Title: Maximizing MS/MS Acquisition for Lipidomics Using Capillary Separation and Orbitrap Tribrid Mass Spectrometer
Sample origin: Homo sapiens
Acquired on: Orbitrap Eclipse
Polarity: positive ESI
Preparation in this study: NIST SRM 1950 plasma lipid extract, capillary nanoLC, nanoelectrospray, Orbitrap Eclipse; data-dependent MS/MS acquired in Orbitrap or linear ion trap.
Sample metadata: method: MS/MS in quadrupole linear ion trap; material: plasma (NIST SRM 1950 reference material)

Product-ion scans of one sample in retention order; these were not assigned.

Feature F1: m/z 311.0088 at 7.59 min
tall [over 40%]: 239.084; 221.046; 225.090 | medium [10 to 40%]: 174.958; 135.037; 91.036; 230.974; 242.946; 73.015; 80.930; 252.998 | short [up to 10%]: 106.992; 64.948; 226.992

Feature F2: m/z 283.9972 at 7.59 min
tall [over 40%]: 80.925 | medium [10 to 40%]: 90.954; 148.951 | short [up to 10%]: 158.976; 122.966; 216.853; 268.977; 217.170; 84.100; 99.021; 242.958; 224.958; 143.090; 88.011

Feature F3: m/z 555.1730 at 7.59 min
tall [over 40%]: 240.944; 216.960; 230.884; 350.938; 104.987; 298.234; 226.843; 366.858 | medium [10 to 40%]: 299.049; 292.964; 123.084; 282.915; 80.973; 436.917

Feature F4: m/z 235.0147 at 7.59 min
tall [over 40%]: 56.988; 179.062 | medium [10 to 40%]: 102.088; 86.111; 123.065 | short [up to 10%]: 95.061; 81.008; 217.145; 175.035; 189.083; 101.100; 90.975; 119.045; 133.073

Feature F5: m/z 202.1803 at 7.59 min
tall [over 40%]: 102.079; 202.178 | medium [10 to 40%]: 61.986 | short [up to 10%]: 145.044; 85.096; 84.119; 43.912; 123.079; 57.048; 99.033; 81.097; 146.059; 101.073

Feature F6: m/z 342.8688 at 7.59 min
tall [over 40%]: 80.950; 90.933 | medium [10 to 40%]: 123.149; 202.023; 216.949; 143.050; 158.968 | short [up to 10%]: 102.107; 216.151; 144.946; 148.979; 105.036; 206.964; 215.114

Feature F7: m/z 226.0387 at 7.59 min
tall [over 40%]: 105.049; 54.895 | medium [10 to 40%]: 81.041; 116.977 | short [up to 10%]: 79.002; 147.049; 68.975; 98.994; 56.948; 95.082; 109.134; 83.055; 123.093; 97.070

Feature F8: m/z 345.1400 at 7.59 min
tall [over 40%]: 222.124; 80.965; 204.102 | medium [10 to 40%]: 82.896; 90.967; 123.085; 102.122 | short [up to 10%]: 140.936; 218.962; 217.031; 227.039; 224.915; 287.137; 203.132

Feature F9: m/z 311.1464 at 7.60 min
tall [over 40%]: 238.991; 221.099; 174.998; 225.000 | medium [10 to 40%]: 135.036; 242.965; 90.921; 72.972; 230.939; 253.025; 80.930; 64.901; 123.050; 56.946

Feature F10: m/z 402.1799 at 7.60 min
tall [over 40%]: 99.036; 226.005 | medium [10 to 40%]: 80.877; 224.980; 99.994; 296.064; 197.028; 222.081; 240.117; 122.963; 90.991; 239.083; 255.024; 221.064

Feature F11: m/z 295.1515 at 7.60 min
tall [over 40%]: 90.997; 225.021 | medium [10 to 40%]: 158.891; 73.027 | short [up to 10%]: 227.028; 123.159; 202.077; 102.126; 81.071; 143.048; 216.121; 56.974; 84.110; 145.026

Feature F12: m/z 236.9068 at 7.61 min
tall [over 40%]: 90.917; 177.155; 220.067; 219.046; 191.168 | medium [10 to 40%]: 179.089; 80.986; 95.102; 145.972; 123.104; 59.014; 104.978; 159.147; 56.954

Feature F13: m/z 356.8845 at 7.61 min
tall [over 40%]: 90.971; 220.916; 216.162; 142.996 | medium [10 to 40%]: 80.928; 123.038; 250.280; 288.997; 202.037; 158.949; 104.969; 240.910; 298.871; 230.956

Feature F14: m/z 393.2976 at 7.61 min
tall [over 40%]: 123.083; 143.148; 202.040; 102.023; 80.981; 193.089; 210.081; 209.126; 200.061; 246.109; 184.078; 216.061 | medium [10 to 40%]: 159.074; 334.141

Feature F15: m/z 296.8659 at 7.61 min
tall [over 40%]: 226.968; 90.975; 80.971; 161.037; 225.095 | medium [10 to 40%]: 170.933; 72.979; 228.976; 282.954; 133.031; 281.054; 79.023; 64.889; 93.004

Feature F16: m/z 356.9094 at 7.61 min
tall [over 40%]: 90.917; 220.920; 216.104; 143.048; 80.959 | medium [10 to 40%]: 123.091; 288.942; 202.080; 158.989; 250.141; 298.978; 105.019; 240.918; 230.978

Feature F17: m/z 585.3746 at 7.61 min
tall [over 40%]: 216.112; 371.182; 102.074; 284.111; 202.025; 123.128 | medium [10 to 40%]: 184.196; 385.276; 485.344; 324.365 | short [up to 10%]: 246.212; 402.427; 302.195; 84.079

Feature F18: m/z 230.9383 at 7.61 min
tall [over 40%]: 105.020; 80.886 | medium [10 to 40%]: 213.140; 162.915; 56.964; 189.133; 147.071; 171.004; 109.129; 97.095; 133.121; 173.015; 167.055; 91.029

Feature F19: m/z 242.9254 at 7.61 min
tall [over 40%]: 102.114; 123.114 | medium [10 to 40%]: 142.973; 202.072; 81.044; 56.960; 85.021; 144.981; 61.967; 193.137; 84.035 | short [up to 10%]: 102.991; 43.905; 66.967

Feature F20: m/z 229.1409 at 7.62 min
tall [over 40%]: 100.131 | medium [10 to 40%]: 91.001; 69.074; 88.021; 92.934; 54.976; 81.010; 151.001; 114.014; 95.086; 83.040; 108.142; 74.011; 56.951

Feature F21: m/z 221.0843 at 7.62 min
tall [over 40%]: 149.017 | medium [10 to 40%]: 73.047; 91.062; 205.068; 92.938 | short [up to 10%]: 75.047; 208.985; 177.098; 121.011; 123.119; 104.974; 96.967; 109.041; 95.124

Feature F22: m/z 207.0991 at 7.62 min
tall [over 40%]: 80.944; 166.016 | medium [10 to 40%]: 164.000 | short [up to 10%]: 165.010; 146.990; 189.065; 90.979; 56.997; 163.014; 149.085; 89.041; 123.007; 133.043; 54.943

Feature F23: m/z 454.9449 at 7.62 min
tall [over 40%]: 135.014; 80.886 | medium [10 to 40%]: 260.964; 270.945; 217.001; 220.855; 206.864; 203.049; 396.821; 191.011; 251.099; 329.213; 340.992; 200.995

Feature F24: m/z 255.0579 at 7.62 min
tall [over 40%]: 80.932 | medium [10 to 40%]: 135.072; 56.993 | short [up to 10%]: 123.040; 95.088; 138.910; 69.030; 159.019; 109.130; 128.900; 82.942; 197.042; 195.062; 237.070

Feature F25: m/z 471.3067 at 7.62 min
tall [over 40%]: 258.096; 216.163; 102.131; 123.098 | medium [10 to 40%]: 372.206; 84.023; 390.390; 210.085; 103.077; 445.502; 176.054; 133.044; 80.969; 184.191

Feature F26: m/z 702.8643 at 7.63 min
tall [over 40%]: 226.919 | medium [10 to 40%]: 158.984; 90.943; 294.953; 362.803 | short [up to 10%]: 430.894; 440.877; 314.986; 381.025; 216.962; 135.086; 508.829; 370.924; 390.847

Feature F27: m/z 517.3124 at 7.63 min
tall [over 40%]: 102.034; 449.327; 200.110; 302.177; 257.136; 123.086 | medium [10 to 40%]: 220.996; 328.174; 255.032; 385.201; 312.930; 238.786; 239.123; 184.167

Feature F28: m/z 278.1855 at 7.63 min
tall [over 40%]: 221.999; 204.017; 58.053; 206.044 | medium [10 to 40%]: 123.017; 81.082; 209.902; 202.238; 236.059; 216.077; 258.205; 161.970; 260.240; 171.008

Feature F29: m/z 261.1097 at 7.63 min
tall [over 40%]: 134.944; 80.871 | medium [10 to 40%]: 202.965 | short [up to 10%]: 82.961; 144.978; 243.103; 176.967; 148.938; 56.999; 133.014; 218.945; 90.979; 173.001; 140.935

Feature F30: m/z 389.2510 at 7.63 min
tall [over 40%]: 321.095; 202.058; 134.979; 80.937; 101.988; 193.175 | medium [10 to 40%]: 144.964; 227.050; 143.047; 191.033; 253.103; 185.040; 317.872; 129.061

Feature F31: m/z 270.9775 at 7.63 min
tall [over 40%]: 135.005; 105.032 | medium [10 to 40%]: 80.944; 202.986; 117.011; 82.954 | short [up to 10%]: 144.916; 123.106; 142.152; 90.998; 213.041; 164.940; 220.858; 197.058

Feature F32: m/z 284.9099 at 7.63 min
tall [over 40%]: 80.925 | medium [10 to 40%]: 90.949; 148.946 | short [up to 10%]: 217.025; 123.001; 158.924; 98.990; 63.012; 224.954; 88.061; 269.007; 159.986; 84.090; 141.995

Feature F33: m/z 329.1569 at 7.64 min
tall [over 40%]: 134.921; 203.017; 99.072; 80.917 | medium [10 to 40%]: 270.972; 123.091; 255.114; 197.118; 162.942; 239.999; 202.118; 105.046; 174.964; 229.088

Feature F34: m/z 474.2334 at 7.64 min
tall [over 40%]: 216.100; 260.113 | medium [10 to 40%]: 123.129; 159.017 | short [up to 10%]: 175.950; 133.967; 102.093; 81.006; 219.989; 115.038; 124.084; 210.061; 217.030; 286.136

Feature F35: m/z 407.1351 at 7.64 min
tall [over 40%]: 134.974 | medium [10 to 40%]: 202.967; 270.911; 80.934; 292.887; 90.898; 82.904; 220.937 | short [up to 10%]: 349.089; 338.910; 105.027; 230.860; 159.003; 289.125

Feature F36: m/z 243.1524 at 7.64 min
tall [over 40%]: 102.083; 123.085 | medium [10 to 40%]: 202.071; 143.058; 80.992; 56.970; 193.115; 145.065; 62.020; 85.029; 84.057 | short [up to 10%]: 102.983; 43.916; 67.077

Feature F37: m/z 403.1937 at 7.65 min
tall [over 40%]: 99.026; 225.029; 226.101; 123.131; 296.089; 80.926; 240.099; 239.137; 197.095; 266.920; 222.031; 221.083; 90.993; 148.948

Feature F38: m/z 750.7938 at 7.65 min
tall [over 40%]: 216.952; 226.969; 342.910 | medium [10 to 40%]: 352.806; 410.895; 80.940; 284.922; 90.948; 158.948; 420.834; 206.836 | short [up to 10%]: 359.100; 274.979; 478.779

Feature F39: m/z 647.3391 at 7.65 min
tall [over 40%]: 216.085; 433.252 | medium [10 to 40%]: 201.972; 386.088 | short [up to 10%]: 80.966; 298.157; 335.240; 449.340; 158.939; 407.123; 134.916; 258.773; 176.076; 161.904

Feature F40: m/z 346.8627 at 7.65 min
tall [over 40%]: 80.942; 90.973; 82.992 | medium [10 to 40%]: 102.030; 220.888; 142.902; 289.036; 210.980; 278.897; 103.126; 158.972; 247.012; 123.115; 286.981

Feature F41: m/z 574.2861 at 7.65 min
tall [over 40%]: 216.094; 360.136 | medium [10 to 40%]: 159.027; 123.086; 176.046; 80.940 | short [up to 10%]: 319.950; 311.973; 114.885; 310.208; 361.115; 91.093; 101.985; 468.392

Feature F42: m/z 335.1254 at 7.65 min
tall [over 40%]: 82.961; 90.964; 140.922 | medium [10 to 40%]: 148.986; 277.041; 198.940; 267.028; 208.948; 285.131; 214.902; 218.986; 216.864; 217.220; 123.022

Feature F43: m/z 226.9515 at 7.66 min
tall [over 40%]: 90.995; 54.970; 92.010 | medium [10 to 40%]: 84.110; 83.047; 200.071; 55.996; 144.986; 210.154; 73.027; 80.971; 95.082 | short [up to 10%]: 88.044; 87.044

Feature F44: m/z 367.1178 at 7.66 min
tall [over 40%]: 244.004; 226.044 | medium [10 to 40%]: 104.993; 248.973; 80.978; 191.015; 230.907; 91.019; 84.898; 134.998; 162.930; 58.897; 202.999; 270.882

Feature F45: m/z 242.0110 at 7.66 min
tall [over 40%]: 157.927; 216.023; 86.123; 126.104; 168.076 | medium [10 to 40%]: 159.889; 175.993; 114.046; 101.055; 123.127; 99.072; 214.009; 164.082; 233.974

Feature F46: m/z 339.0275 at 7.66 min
tall [over 40%]: 134.964; 203.009; 90.962 | medium [10 to 40%]: 271.007; 105.029; 172.877; 80.931; 82.950; 158.888; 242.865; 220.887; 144.878; 222.909; 185.135

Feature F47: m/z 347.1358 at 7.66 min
tall [over 40%]: 80.909; 90.959; 101.976 | medium [10 to 40%]: 247.168; 82.941; 103.107; 220.928; 246.060; 143.025; 123.121; 289.018; 224.001; 286.951; 124.146

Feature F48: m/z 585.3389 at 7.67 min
tall [over 40%]: 216.167; 371.231; 284.111; 202.122; 102.044 | medium [10 to 40%]: 123.008; 385.359; 183.982; 485.267; 302.186; 402.246; 449.310; 324.076; 84.054

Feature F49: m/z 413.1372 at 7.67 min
tall [over 40%]: 142.981; 80.942; 82.981; 90.938; 216.895; 218.974; 158.948; 208.948 | medium [10 to 40%]: 140.863; 301.169; 226.937; 233.134; 230.874; 102.099

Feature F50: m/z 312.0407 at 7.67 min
tall [over 40%]: 176.049 | medium [10 to 40%]: 239.989; 264.015; 221.123; 91.006; 222.043; 226.000; 239.101 | short [up to 10%]: 107.958; 73.055; 190.032; 225.013; 175.007; 80.996

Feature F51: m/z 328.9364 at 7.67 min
tall [over 40%]: 134.946; 203.006; 98.912; 80.942 | medium [10 to 40%]: 123.041; 270.990; 162.986; 255.117; 82.939; 197.030; 144.959; 142.976; 202.102; 105.072

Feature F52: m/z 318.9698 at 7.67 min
tall [over 40%]: 203.021; 134.899 | medium [10 to 40%]: 191.110; 82.956; 98.950; 91.067; 138.884; 251.002; 225.035; 260.955; 142.825 | short [up to 10%]: 140.992; 144.899; 259.071

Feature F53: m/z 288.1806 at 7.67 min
tall [over 40%]: 74.034; 84.940; 161.962 | medium [10 to 40%]: 147.118; 80.903; 123.043; 100.033; 165.042; 216.048; 156.045; 219.978; 108.032; 270.147; 176.128

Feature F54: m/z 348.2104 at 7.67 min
tall [over 40%]: 185.158; 184.204 | medium [10 to 40%]: 147.034; 90.933; 82.919; 230.905; 144.914; 80.947; 289.070; 105.027 | short [up to 10%]: 212.926; 290.924; 271.008; 220.859

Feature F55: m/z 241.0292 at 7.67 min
tall [over 40%]: 105.008 | medium [10 to 40%]: 90.974; 223.091; 100.069; 69.014; 141.988; 121.098 | short [up to 10%]: 109.110; 80.964; 83.016; 57.002; 54.958; 95.113; 198.901

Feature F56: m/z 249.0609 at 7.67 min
tall [over 40%]: 191.025; 193.004; 161.057 | medium [10 to 40%]: 118.125; 80.975; 203.077; 231.168; 221.016; 57.022; 189.080; 106.130; 207.082; 119.089; 137.046

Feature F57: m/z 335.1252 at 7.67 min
tall [over 40%]: 210.041; 200.038 | medium [10 to 40%]: 121.930; 123.074; 80.889; 83.014; 135.045; 182.155; 317.942; 91.031; 115.155; 101.128; 95.093; 194.964

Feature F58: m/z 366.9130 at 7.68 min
tall [over 40%]: 244.051; 105.069; 226.053; 80.954; 90.989; 240.962; 190.949; 248.970 | medium [10 to 40%]: 134.972; 162.922; 230.960; 270.907; 309.037; 251.025

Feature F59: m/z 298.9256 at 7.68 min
tall [over 40%]: 105.006; 80.937 | medium [10 to 40%]: 281.003; 240.879; 162.976; 90.980; 231.089; 123.025; 82.961; 64.918; 134.961 | short [up to 10%]: 69.022; 253.087; 217.127

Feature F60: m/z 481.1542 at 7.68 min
tall [over 40%]: 218.954; 216.840; 164.907; 158.942; 90.898; 226.864; 80.907; 82.876; 208.912 | medium [10 to 40%]: 276.920; 142.951; 298.985; 230.946; 134.969

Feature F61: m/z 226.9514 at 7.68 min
tall [over 40%]: 100.055 | medium [10 to 40%]: 69.053; 108.047; 90.917 | short [up to 10%]: 114.119; 115.048; 54.982; 81.031; 92.990; 151.067; 56.959; 142.077; 105.049; 161.033

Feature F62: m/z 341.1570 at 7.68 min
tall [over 40%]: 99.079; 91.089 | medium [10 to 40%]: 204.983; 80.942; 272.929; 209.082; 244.750; 54.920; 123.052; 105.006; 325.242; 222.854; 146.914 | short [up to 10%]: 82.950

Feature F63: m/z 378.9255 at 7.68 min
tall [over 40%]: 80.939; 82.970; 135.011; 242.964 | medium [10 to 40%]: 174.966; 216.122; 123.045; 106.981; 202.124; 260.100; 203.057; 143.000; 250.074; 272.255

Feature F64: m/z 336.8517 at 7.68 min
tall [over 40%]: 80.967; 82.944 | medium [10 to 40%]: 91.004; 142.990; 278.961; 268.991; 231.075; 200.895; 221.035; 218.938; 123.090; 140.867 | short [up to 10%]: 217.008; 161.085

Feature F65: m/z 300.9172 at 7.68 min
tall [over 40%]: 86.085; 105.040; 123.117; 216.098; 241.965; 102.072; 87.041; 124.084 | medium [10 to 40%]: 202.077; 143.102; 242.965; 81.078; 217.043; 158.982

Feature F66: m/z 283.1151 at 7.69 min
tall [over 40%]: 142.121 | medium [10 to 40%]: 88.087; 54.961

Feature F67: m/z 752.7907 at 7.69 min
tall [over 40%]: 226.995; 216.952; 412.935; 218.970 | medium [10 to 40%]: 344.855; 352.780; 286.814; 576.675; 80.949; 90.994; 422.808; 382.926; 460.928; 355.003

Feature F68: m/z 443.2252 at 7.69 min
tall [over 40%]: 238.993; 221.102; 249.015 | medium [10 to 40%]: 190.924; 299.051; 133.000; 167.015; 123.146; 148.959; 284.992; 102.079; 354.971; 90.964; 170.992

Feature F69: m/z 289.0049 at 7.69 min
tall [over 40%]: 148.065; 166.070; 91.000 | medium [10 to 40%]: 220.943 | short [up to 10%]: 104.984; 81.007; 168.901; 87.998; 99.135; 162.937; 271.070; 64.925; 186.936; 82.935

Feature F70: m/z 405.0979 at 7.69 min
tall [over 40%]: 80.985; 105.109; 91.007; 82.887; 134.967; 289.065 | medium [10 to 40%]: 200.940; 336.964; 208.887; 164.911; 278.811; 220.881; 224.927; 230.972

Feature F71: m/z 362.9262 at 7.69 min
tall [over 40%]: 90.904; 158.956 | medium [10 to 40%]: 226.949 | short [up to 10%]: 304.850; 80.995; 244.906; 149.009

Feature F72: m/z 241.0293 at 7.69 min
tall [over 40%]: 157.972; 215.962; 86.022; 126.131; 168.060 | medium [10 to 40%]: 159.921; 176.014; 214.049; 101.001; 114.081; 224.099; 123.115 | short [up to 10%]: 56.964; 159.005

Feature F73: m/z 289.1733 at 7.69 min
tall [over 40%]: 90.947 | medium [10 to 40%]: 148.059; 166.080; 104.974 | short [up to 10%]: 220.938; 169.002; 81.018; 88.031; 230.873; 99.136; 271.099; 189.145; 229.003; 162.988

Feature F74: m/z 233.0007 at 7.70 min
tall [over 40%]: 96.974; 104.937 | medium [10 to 40%]: 215.035; 56.990; 153.053; 174.941; 204.955; 158.972; 173.028; 82.948; 187.145; 176.917; 131.087; 80.952

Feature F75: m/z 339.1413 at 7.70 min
tall [over 40%]: 134.929; 203.070; 90.940 | medium [10 to 40%]: 105.090; 172.994; 158.944; 270.959; 80.984; 82.915; 242.907; 144.921 | short [up to 10%]: 220.889; 185.157; 222.935

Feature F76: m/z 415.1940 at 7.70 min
tall [over 40%]: 119.096; 90.958; 220.943; 80.982 | medium [10 to 40%]: 345.064; 289.005; 142.951; 278.934; 158.894; 82.966; 218.856; 122.945; 226.899; 211.022

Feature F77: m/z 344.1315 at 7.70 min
tall [over 40%]: 203.036 | medium [10 to 40%]: 144.057; 123.095; 80.926; 86.081; 164.051 | short [up to 10%]: 108.058; 91.004; 150.009; 225.926; 102.082; 202.231; 218.075; 142.999

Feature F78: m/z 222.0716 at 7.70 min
tall [over 40%]: 91.012 | medium [10 to 40%]: 73.030; 95.041 | short [up to 10%]: 104.989; 57.998; 81.016; 123.042; 137.033; 102.113; 143.002; 175.102; 164.000; 93.025; 203.084

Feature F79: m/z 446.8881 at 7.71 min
tall [over 40%]: 134.996; 360.935; 310.942; 243.004; 174.986; 270.963; 91.000; 80.961 | medium [10 to 40%]: 379.036; 320.913; 107.045; 388.962; 149.019; 328.897

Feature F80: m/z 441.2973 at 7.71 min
tall [over 40%]: 99.017; 102.110; 184.233; 140.164 | medium [10 to 40%]: 123.097; 80.884; 352.190; 341.215; 119.113; 373.184; 315.268; 314.914; 134.980; 202.953

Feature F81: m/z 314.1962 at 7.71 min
tall [over 40%]: 91.056; 91.991; 225.111; 54.984 | medium [10 to 40%]: 149.001; 81.012; 149.970; 216.139 | short [up to 10%]: 86.072; 123.139; 100.058; 226.012; 99.073; 56.947

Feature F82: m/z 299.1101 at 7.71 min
tall [over 40%]: 104.998; 80.970; 281.059 | medium [10 to 40%]: 240.906; 163.078; 231.084; 123.108; 90.946; 135.102; 83.035; 239.077; 228.974 | short [up to 10%]: 68.999; 173.018

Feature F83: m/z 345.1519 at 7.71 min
tall [over 40%]: 80.993; 222.012; 82.993; 90.953 | medium [10 to 40%]: 204.021; 102.049; 123.100; 216.998; 141.004; 218.940; 203.033; 287.008; 196.999; 225.012

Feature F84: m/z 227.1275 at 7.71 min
tall [over 40%]: 91.030; 91.906; 54.990 | medium [10 to 40%]: 55.951; 83.071; 84.029; 81.034; 145.003; 60.030; 69.039; 95.015; 88.118; 199.971; 99.061

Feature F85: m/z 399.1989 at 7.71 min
tall [over 40%]: 199.068; 134.970; 83.034; 57.005; 213.072; 203.048 | medium [10 to 40%]: 80.940; 101.055; 299.163; 273.061; 142.966; 123.053; 71.022; 330.884

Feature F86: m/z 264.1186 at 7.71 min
tall [over 40%]: 222.047; 204.012 | short [up to 10%]: 144.038; 58.015; 205.972; 123.123; 221.042; 202.080; 246.100; 220.001; 80.972; 134.130; 83.004; 246.984

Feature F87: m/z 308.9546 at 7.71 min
tall [over 40%]: 104.975; 58.962; 134.993; 91.011 | medium [10 to 40%]: 240.897; 172.906; 191.002; 80.897; 248.973; 123.069; 251.084; 222.900 | short [up to 10%]: 230.911; 82.928

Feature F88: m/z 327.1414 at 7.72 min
tall [over 40%]: 191.005; 99.045 | medium [10 to 40%]: 80.956; 64.907; 233.009; 268.981; 82.990; 123.039; 174.999; 121.115; 208.974; 152.991; 251.016 | short [up to 10%]: 142.969

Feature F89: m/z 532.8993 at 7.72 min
tall [over 40%]: 270.915; 135.031; 216.954 | medium [10 to 40%]: 80.927; 328.997; 239.100; 221.044; 299.044; 225.099; 226.938; 91.035; 158.941; 397.090; 288.874

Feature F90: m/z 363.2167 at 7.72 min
tall [over 40%]: 90.953; 158.930 | medium [10 to 40%]: 227.014 | short [up to 10%]: 149.023; 121.091; 123.083; 269.059; 80.972; 56.910; 267.064; 327.268; 309.211; 135.047; 345.077

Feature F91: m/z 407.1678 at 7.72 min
tall [over 40%]: 407.162; 134.930 | medium [10 to 40%]: 203.033; 271.011 | short [up to 10%]: 339.026; 90.950; 80.987; 82.986; 220.922; 226.964; 289.063; 158.982; 292.741; 104.998
